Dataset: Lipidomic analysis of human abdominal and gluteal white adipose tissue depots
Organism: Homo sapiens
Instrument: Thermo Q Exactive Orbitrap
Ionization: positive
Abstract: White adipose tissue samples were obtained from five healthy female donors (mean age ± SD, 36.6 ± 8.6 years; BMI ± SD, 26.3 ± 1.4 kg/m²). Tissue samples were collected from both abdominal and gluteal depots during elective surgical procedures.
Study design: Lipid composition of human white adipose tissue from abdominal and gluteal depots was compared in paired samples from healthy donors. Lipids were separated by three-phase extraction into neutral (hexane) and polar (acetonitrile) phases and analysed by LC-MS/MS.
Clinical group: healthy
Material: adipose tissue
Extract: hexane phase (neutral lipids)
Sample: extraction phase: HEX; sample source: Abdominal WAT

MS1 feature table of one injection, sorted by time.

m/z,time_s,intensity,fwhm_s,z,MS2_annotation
537.5248,1413,2.3e6,29,-,
815.7490,1413,1.9e6,16,1,
932.8663,1415,7.3e8,16,1,TG 56:2; C59H110O6 [M+NH4]+
937.8197,1415,4.8e7,21,1,
953.7942,1415,4.7e6,21,1,
1005.8092,1415,3.3e6,18,1,
932.9443,1418,2.7e6,21,1,
888.8401,1423,1.4e7,13,1,
972.8955,1423,1.1e7,16,1,TG 59:3; C62H114O6 [M+NH4]+
916.8707,1423,3.2e6,19,1,
914.8558,1423,2.3e6,34,1,C59H112NO5+
998.9120,1426,2.2e6,13,1,C64H120NO6+
942.8848,1426,2.0e6,16,1,
906.7785,1428,6.9e6,19,-,
927.7779,1428,4.6e6,24,-,C57H108KO6+
906.8511,1431,1.1e9,19,1,TG 54:1; C57H108O6 [M+NH4]+
911.8041,1431,5.5e7,21,1,
605.5516,1431,7.7e6,19,1,C39H73O4+
979.7919,1431,5.0e6,19,1,
607.5674,1431,2.6e6,29,1,
906.7306,1434,2.2e6,19,-,
907.7329,1434,2.0e6,19,1,
907.7789,1436,3.6e6,21,-,
928.7822,1436,3.2e6,21,1,
862.8244,1439,1.1e7,13,1,
946.8806,1444,3.3e7,19,1,TG 57:2; C60H112O6 [M+NH4]+
890.8556,1444,2.0e7,16,1,C57H112NO5+
951.8359,1444,2.9e6,19,1,
895.8104,1444,2.7e6,13,1,
880.8351,1450,3.6e8,16,1,TG 52:0; C55H106O6 [M+NH4]+
986.9125,1450,6.7e7,19,1,TG 60:3; C63H116O6 [M+NH4]+
885.7897,1450,3.2e7,19,1,C55H106NaO6+
918.8478,1450,4.9e6,19,1,TG 55:2; C58H108O6 [M+NH4]+
579.5360,1450,3.8e6,16,1,C37H71O4+
901.7633,1450,3.1e6,19,1,
953.7772,1450,2.2e6,13,1,
1012.9275,1452,7.7e6,18,1,TG 62:4; C65H118O6 [M+NH4]+
836.8083,1452,2.9e6,13,1,
864.8402,1458,3.1e7,16,1,
894.8492,1458,2.4e7,18,1,TG 53:0; C56H108O6 [M+NH4]+
